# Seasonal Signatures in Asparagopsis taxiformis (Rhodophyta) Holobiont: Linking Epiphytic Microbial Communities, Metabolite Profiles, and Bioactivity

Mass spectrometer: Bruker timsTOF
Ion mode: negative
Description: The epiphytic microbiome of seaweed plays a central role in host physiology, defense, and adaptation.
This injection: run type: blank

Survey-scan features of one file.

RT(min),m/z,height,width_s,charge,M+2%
0.19,220.9000,1.2e3,9,-,-
0.28,142.9963,1.4e3,13,-,-
0.29,204.9711,1.2e3,15,-,-
0.31,156.9432,1.6e3,12,-,-
0.54,244.9069,1.4e3,4,-,-
0.54,364.8749,1.4e3,7,-,-
0.58,500.8155,1.6e3,7,-,-
0.77,156.9434,1.6e3,22,-,-
0.82,264.9086,1.3e3,29,-,-
0.95,220.9004,1.5e3,89,-,-
0.95,140.9781,1.3e3,13,-,-
1.09,244.9061,1.5e3,8,-,-
1.16,204.9136,1.4e3,34,-,-
1.42,350.8713,1.3e3,26,-,-
1.47,162.9605,1.5e3,40,-,-
1.64,306.8980,1.4e3,11,-,-
1.76,156.9434,1.6e3,42,-,-
1.80,204.9711,1.5e3,12,-,-
1.86,224.9159,1.4e3,8,-,-
1.98,434.8449,1.4e3,34,-,-
1.98,156.9436,1.3e3,8,-,-
2.02,262.9087,1.2e3,10,-,-
2.02,204.9135,1.2e3,16,-,-
2.07,204.9709,1.5e3,7,-,-
2.28,224.9166,1.3e3,12,-,-
2.31,142.9963,1.4e3,10,-,-
2.36,264.9257,1.3e3,13,-,-
2.38,140.9785,1.4e3,9,-,-
2.52,220.9004,1.4e3,29,-,-
2.57,156.9435,1.5e3,14,-,-
2.57,434.8436,1.3e3,14,-,-
2.60,388.8375,1.4e3,32,-,-
2.67,306.8980,1.2e3,8,-,-
2.79,140.9786,1.4e3,13,-,-
2.89,156.9431,1.2e3,9,-,-
2.89,204.9708,1.2e3,9,-,-
2.93,204.9133,1.3e3,4,-,-
2.93,220.9001,1.3e3,19,-,-
3.05,156.9433,1.5e3,12,-,-
3.07,270.9428,1.0e3,7,-,-
3.13,264.9256,1.3e3,7,-,-
3.19,204.9136,1.3e3,10,-,-
3.32,388.8377,1.3e3,7,-,-
3.49,291.8963,1.2e3,10,-,-
3.53,270.9425,1.3e3,10,-,-
3.53,264.9258,1.3e3,11,-,-
3.63,246.9304,1.3e3,14,-,-
3.72,361.8673,1.3e3,12,-,-
3.77,310.9355,1.2e3,9,-,-
3.80,264.9085,1.5e3,20,-,-
3.82,262.9078,1.4e3,31,-,-
3.85,452.8126,1.3e3,12,-,-
3.92,388.8368,1.4e3,25,-,-
4.08,346.8476,1.5e3,67,-,-
4.10,264.9265,1.2e3,15,-,-
4.15,450.8185,1.2e3,8,-,-
4.16,116.9507,1.4e3,30,-,-
4.20,142.9963,1.5e3,14,-,-
4.22,264.9087,1.6e3,49,-,-
4.28,388.8368,1.2e3,10,-,-
4.32,370.8731,1.6e3,93,-,-
4.32,224.9164,1.5e3,48,-,-
4.32,452.8130,1.3e3,23,-,-
4.35,330.8789,1.3e3,10,-,-
4.39,264.9254,1.2e3,7,-,-
4.49,341.8700,1.6e3,10,-,-
4.49,118.9516,1.1e3,10,-,-
4.51,436.8418,1.5e3,78,-,-
4.54,450.8193,1.3e3,6,-,-
4.56,308.8844,1.6e3,38,-,-
4.63,224.9163,1.4e3,31,-,-
4.63,142.9966,1.3e3,15,-,-
4.71,116.9508,1.6e3,13,-,-
4.71,458.8288,1.5e3,49,-,-
4.73,414.8501,1.5e3,20,-,-
4.73,372.8623,1.4e3,13,-,-
4.76,300.8983,1.1e3,9,-,-
4.78,425.8446,1.2e3,10,-,-
4.80,450.8196,1.3e3,19,-,-
4.80,238.9133,1.1e3,11,-,-
4.85,262.9078,1.5e3,62,-,-
4.85,410.8257,1.4e3,16,-,-
4.85,470.8389,1.3e3,11,-,-
4.87,142.9966,1.4e3,11,-,-
4.95,264.9086,1.5e3,22,-,-
4.95,606.7814,1.3e3,12,-,-
4.95,330.8797,1.3e3,22,-,-
4.97,143.1079,1.4e3,4,-,-
5.02,408.8551,1.4e3,8,-,-
5.18,456.9246,1.3e3,11,-,-
5.21,224.9160,1.2e3,12,-,-
5.25,343.0632,1.6e3,22,-,-
5.29,416.8999,1.6e3,41,-,-
5.29,321.0809,1.3e3,15,-,-
5.31,447.0090,1.4e3,16,-,-
5.66,246.9309,1.5e3,40,-,-
5.69,330.8795,1.1e3,4,-,-
5.71,160.9496,1.5e3,23,-,-
5.72,576.8036,1.4e3,14,-,-
5.72,414.8519,1.2e3,4,-,-
5.76,405.8477,1.3e3,6,-,-
5.81,262.9079,1.4e3,52,-,-
5.83,520.8150,1.1e3,10,-,-
5.88,410.8260,1.4e3,14,-,-
5.88,370.8731,1.4e3,24,-,-
5.91,134.9734,1.4e3,13,-,-
5.93,470.8394,1.6e3,71,-,-
5.95,580.8135,1.1e3,6,-,-
5.96,718.7613,1.4e3,18,-,-
5.96,116.9601,1.1e3,8,-,-
5.98,436.8416,1.5e3,51,-,-
5.98,503.8249,1.3e3,26,-,-
6.00,381.8702,1.5e3,24,-,-
6.00,609.7901,1.5e3,9,-,-
6.02,576.8033,1.6e3,19,-,-
6.05,286.8912,1.6e3,22,-,-
6.07,478.8273,1.6e3,12,-,-
6.08,142.9962,1.2e3,14,-,-
6.10,531.8099,1.1e3,6,-,-
6.12,361.8682,1.2e3,5,-,-
6.14,134.9733,1.4e3,10,-,-
6.15,370.8732,1.4e3,6,-,-
6.15,189.9430,1.3e3,10,-,-
6.17,373.8851,1.3e3,8,-,-
6.19,368.8842,1.5e3,7,-,-
6.24,156.9435,1.3e3,26,-,-
6.24,164.9785,1.2e3,17,-,-
6.26,540.8159,1.6e3,113,-,-
6.30,355.1887,1.4e3,5,-,-
6.34,523.8217,1.3e3,24,-,-
6.36,142.9963,1.3e3,6,-,-
6.40,576.8037,1.3e3,11,-,-
6.40,474.8480,1.2e3,17,-,-
6.41,373.8852,1.5e3,13,-,-
6.43,217.0035,1.2e3,11,-,-
6.43,370.8725,1.2e3,9,-,-
6.46,114.9343,1.5e3,15,-,-
6.54,381.8706,1.6e3,34,-,-
6.59,142.9962,1.3e3,12,-,-
6.59,189.9429,1.3e3,12,-,-
6.59,164.9784,1.2e3,22,-,-
6.59,156.9434,1.1e3,8,-,-
6.63,482.8716,1.4e3,21,-,-
6.72,145.9707,1.5e3,26,-,-
6.76,437.1573,1.5e3,5,-,-
6.79,474.8477,1.2e3,23,-,-
6.81,381.8709,1.1e3,12,-,-
6.85,244.8751,1.6e3,28,-,-
6.85,640.7802,1.4e3,19,-,-
6.90,255.2324,1.0e3,6,-,-
6.94,450.8328,1.5e3,28,-,-
6.97,180.9263,1.2e3,7,-,-
7.01,335.9000,1.2e3,14,-,-
7.05,368.8844,1.5e3,61,-,-
7.07,425.8470,1.4e3,8,-,-
7.12,580.8141,1.4e3,8,-,-
7.14,359.2623,1.1e3,13,-,-
7.23,116.9725,1.3e3,8,-,-
7.57,562.8009,1.2e3,6,-,-
7.59,114.9343,1.5e3,9,-,-
7.61,244.8753,1.4e3,24,-,-
7.63,641.1776,1.3e3,10,-,-
7.65,221.1546,1.4e3,13,-,-
7.65,368.8851,1.3e3,16,-,-
7.72,248.8957,1.5e3,16,-,-
7.77,251.2017,1.6e3,8,-,-
7.85,299.2600,1.5e3,5,-,-
8.04,367.1647,1.6e3,12,-,-
8.10,354.8601,1.4e3,24,-,-
8.10,144.9649,1.3e3,22,-,-
8.13,536.2136,1.3e3,6,-,-
8.17,261.0601,1.3e3,23,-,-
8.24,248.8956,1.6e3,41,-,-
8.32,221.1547,1.5e3,11,-,-
8.34,354.8606,1.2e3,9,-,-
8.40,681.6238,1.5e3,67,-,-
8.44,240.0796,1.1e3,12,-,-
8.48,261.0603,1.4e3,13,-,-
8.54,536.2151,1.4e3,30,-,-
8.54,134.8948,1.3e3,7,-,-
8.56,527.1997,1.6e3,48,-,-
8.61,413.2698,1.3e3,20,-,-
8.61,365.2191,1.3e3,24,-,-
8.70,490.2713,1.4e3,50,-,-
8.70,495.3674,1.3e3,37,-,-
8.70,127.0015,1.0e3,8,-,-
8.75,351.2033,1.5e3,9,-,-
8.77,236.1059,1.3e3,14,-,-
8.85,367.1630,1.4e3,37,-,-
8.90,387.2471,1.6e3,48,-,-
8.92,397.2766,1.6e3,7,-,-
8.92,411.2913,1.3e3,28,-,-
8.97,325.2571,1.3e3,13,-,-
9.00,523.2179,1.2e3,26,-,-
9.03,425.1856,1.4e3,13,-,-
9.03,443.1419,1.3e3,24,-,-
9.15,294.1798,1.3e3,19,-,-
9.18,487.1951,1.4e3,25,-,-
9.18,391.0208,1.3e3,21,-,-
9.21,697.6542,1.4e3,15,-,-
